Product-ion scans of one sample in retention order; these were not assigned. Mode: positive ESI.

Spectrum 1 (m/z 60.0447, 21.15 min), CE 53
strong (>30%): 60.081
medium (5-30%): 60.045
weak (<5%): 60.056

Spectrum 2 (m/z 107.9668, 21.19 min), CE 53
strong (>30%): 82.498 80.809 72.081 63.000

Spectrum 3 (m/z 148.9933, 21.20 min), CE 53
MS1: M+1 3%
strong (>30%): 135.952 123.243 107.967 102.488 90.641 87.073 82.651 67.506 58.767 51.523

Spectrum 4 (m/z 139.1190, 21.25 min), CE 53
strong (>30%): 92.110
medium (5-30%): 116.013 92.005 91.010 77.879 74.087 53.925

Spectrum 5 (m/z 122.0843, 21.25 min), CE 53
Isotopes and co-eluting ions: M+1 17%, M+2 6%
strong (>30%): 77.091
medium (5-30%): 61.065 59.068 51.052

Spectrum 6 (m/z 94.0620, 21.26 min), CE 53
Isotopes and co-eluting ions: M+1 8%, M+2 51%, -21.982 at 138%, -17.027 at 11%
strong (>30%): 88.608 87.810 87.217 55.381 52.018 51.746 51.512

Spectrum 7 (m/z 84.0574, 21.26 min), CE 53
strong (>30%): 76.947 61.900 56.050 55.938 50.945

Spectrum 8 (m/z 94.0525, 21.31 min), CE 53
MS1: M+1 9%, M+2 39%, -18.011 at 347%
strong (>30%): 82.669 73.492 53.005

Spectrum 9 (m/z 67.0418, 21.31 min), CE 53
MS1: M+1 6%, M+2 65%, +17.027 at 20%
strong (>30%): 67.029 66.034

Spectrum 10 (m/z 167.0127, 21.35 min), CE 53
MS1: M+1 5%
strong (>30%): 121.084 84.960 71.081 59.990 56.965

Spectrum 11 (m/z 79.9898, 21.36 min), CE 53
strong (>30%): 73.508 69.998 67.727 67.423 53.003

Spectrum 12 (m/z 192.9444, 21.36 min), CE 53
strong (>30%): 160.238 145.621 144.348 85.121 50.654 50.334

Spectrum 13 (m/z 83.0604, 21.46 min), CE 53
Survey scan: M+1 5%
strong (>30%): 83.060
medium (5-30%): 53.705

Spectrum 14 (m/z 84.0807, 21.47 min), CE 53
strong (>30%): 84.081
medium (5-30%): 51.480

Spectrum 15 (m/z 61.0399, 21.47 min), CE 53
strong (>30%): 61.040
medium (5-30%): 56.369 55.212 54.836 53.519

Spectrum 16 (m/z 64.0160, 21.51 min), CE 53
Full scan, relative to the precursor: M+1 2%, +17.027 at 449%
strong (>30%): 64.019 54.684

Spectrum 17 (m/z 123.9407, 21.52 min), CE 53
strong (>30%): 77.091 59.068
medium (5-30%): 106.136 91.035 58.906

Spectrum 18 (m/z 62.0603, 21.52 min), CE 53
strong (>30%): 62.060
medium (5-30%): 56.424

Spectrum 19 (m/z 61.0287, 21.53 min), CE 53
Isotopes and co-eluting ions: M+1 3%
strong (>30%): 61.029
medium (5-30%): 50.064

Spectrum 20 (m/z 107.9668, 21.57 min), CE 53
strong (>30%): 92.005 79.895 63.000 51.971

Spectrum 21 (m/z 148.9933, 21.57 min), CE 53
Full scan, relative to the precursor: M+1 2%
strong (>30%): 107.967 106.584 103.087 81.499 72.019 67.698

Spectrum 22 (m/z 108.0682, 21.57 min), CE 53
strong (>30%): 64.445 63.000 61.334 50.092

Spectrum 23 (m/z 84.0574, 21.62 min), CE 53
strong (>30%): 68.595 61.659

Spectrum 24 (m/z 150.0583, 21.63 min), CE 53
strong (>30%): 133.032 104.053 61.011 56.050
medium (5-30%): 84.927 75.899

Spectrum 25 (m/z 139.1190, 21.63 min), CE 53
strong (>30%): 121.039 92.110 60.943 57.890 52.951

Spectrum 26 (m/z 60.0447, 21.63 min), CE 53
strong (>30%): 60.045
medium (5-30%): 55.914

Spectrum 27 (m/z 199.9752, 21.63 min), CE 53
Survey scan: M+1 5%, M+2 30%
strong (>30%): 196.514 152.934 150.150 135.228 123.766 105.202 94.304 92.004 80.393 71.669 64.109 61.708 58.383 56.767

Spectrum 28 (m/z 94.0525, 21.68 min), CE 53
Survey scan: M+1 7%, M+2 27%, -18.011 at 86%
strong (>30%): 61.066 52.914 52.019

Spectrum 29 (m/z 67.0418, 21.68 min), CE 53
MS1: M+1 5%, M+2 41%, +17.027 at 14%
strong (>30%): 67.029 66.034

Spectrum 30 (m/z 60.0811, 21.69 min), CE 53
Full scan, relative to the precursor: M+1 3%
strong (>30%): 60.081
medium (5-30%): 60.045
weak (<5%): 60.056

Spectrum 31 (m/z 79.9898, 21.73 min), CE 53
strong (>30%): 70.857 60.313 58.526 53.968 53.022

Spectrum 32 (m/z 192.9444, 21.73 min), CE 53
strong (>30%): 178.824 167.465 152.065 143.408 141.317 106.318

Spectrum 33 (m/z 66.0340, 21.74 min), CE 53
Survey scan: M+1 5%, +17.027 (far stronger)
strong (>30%): 66.034
weak (<5%): 52.301 52.029

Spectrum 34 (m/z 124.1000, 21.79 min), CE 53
strong (>30%): 77.091
medium (5-30%): 65.065 60.030 59.068

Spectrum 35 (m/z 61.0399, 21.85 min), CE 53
strong (>30%): 61.040
medium (5-30%): 58.611

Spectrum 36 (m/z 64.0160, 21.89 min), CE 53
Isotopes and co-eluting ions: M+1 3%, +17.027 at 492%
strong (>30%): 64.018 61.186 51.400

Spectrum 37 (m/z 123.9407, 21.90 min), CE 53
strong (>30%): 92.004 77.091
medium (5-30%): 76.999 64.997 57.926

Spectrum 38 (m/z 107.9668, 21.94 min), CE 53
strong (>30%): 95.132 67.084 63.000

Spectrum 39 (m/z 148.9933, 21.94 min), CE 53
strong (>30%): 116.196 107.967 85.668 77.383 69.280 65.740 59.752

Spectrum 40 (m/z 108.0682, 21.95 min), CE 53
strong (>30%): 79.084 74.704 63.000 51.339

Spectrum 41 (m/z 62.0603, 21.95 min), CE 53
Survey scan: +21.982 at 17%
strong (>30%): 62.060
medium (5-30%): 51.119

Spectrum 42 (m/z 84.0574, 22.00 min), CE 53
strong (>30%): 76.728 70.554 63.724 63.428 51.849

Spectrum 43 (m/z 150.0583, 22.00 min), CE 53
strong (>30%): 104.053 61.011 56.050
medium (5-30%): 133.032 92.083 57.038

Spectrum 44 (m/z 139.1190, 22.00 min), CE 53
strong (>30%): 92.111
medium (5-30%): 134.004 98.285 71.194 57.623 57.364 56.348

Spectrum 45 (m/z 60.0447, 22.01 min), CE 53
strong (>30%): 60.081
medium (5-30%): 60.045
weak (<5%): 60.056

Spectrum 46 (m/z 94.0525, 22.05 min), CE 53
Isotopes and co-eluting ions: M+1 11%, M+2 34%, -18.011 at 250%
strong (>30%): 86.341 85.225 63.713 61.499 52.018

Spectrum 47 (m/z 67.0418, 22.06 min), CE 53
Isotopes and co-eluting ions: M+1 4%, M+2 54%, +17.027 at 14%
strong (>30%): 62.710 59.961

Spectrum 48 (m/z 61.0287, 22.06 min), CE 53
strong (>30%): 61.029
medium (5-30%): 54.095

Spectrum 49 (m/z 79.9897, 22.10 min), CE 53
strong (>30%): 71.946 60.393 60.207 54.291 53.648 51.627

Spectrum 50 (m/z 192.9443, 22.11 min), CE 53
strong (>30%): 92.003 87.943 72.017 58.021

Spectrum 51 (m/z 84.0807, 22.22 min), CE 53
strong (>30%): 84.081
medium (5-30%): 56.050

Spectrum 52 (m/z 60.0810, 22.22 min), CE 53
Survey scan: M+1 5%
strong (>30%): 60.081
medium (5-30%): 60.045
weak (<5%): 60.056 59.918

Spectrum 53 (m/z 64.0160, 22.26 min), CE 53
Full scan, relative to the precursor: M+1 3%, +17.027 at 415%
strong (>30%): 64.018 55.168 53.311

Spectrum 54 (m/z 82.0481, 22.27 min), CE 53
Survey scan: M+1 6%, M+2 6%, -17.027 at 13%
strong (>30%): 82.049 55.038

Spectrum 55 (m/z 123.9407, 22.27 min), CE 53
strong (>30%): 118.090 116.116 106.095 92.002 77.091 59.068 54.999

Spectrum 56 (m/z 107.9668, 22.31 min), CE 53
strong (>30%): 92.004 72.081 63.000

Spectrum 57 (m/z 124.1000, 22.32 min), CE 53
strong (>30%): 77.091 59.068
medium (5-30%): 52.966

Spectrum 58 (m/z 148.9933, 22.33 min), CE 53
strong (>30%): 123.750 123.522 108.525 108.348 80.825 63.961 63.574

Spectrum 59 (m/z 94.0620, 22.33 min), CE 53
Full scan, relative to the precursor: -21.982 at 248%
strong (>30%): 92.003 86.721 78.055 63.148 61.557 59.300 58.482 52.019

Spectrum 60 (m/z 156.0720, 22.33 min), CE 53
strong (>30%): 115.070 114.067 109.063 93.979 92.004 67.039 63.017 60.057 58.065

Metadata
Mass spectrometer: Thermo Q Exactive Orbitrap
Run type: blank
Project: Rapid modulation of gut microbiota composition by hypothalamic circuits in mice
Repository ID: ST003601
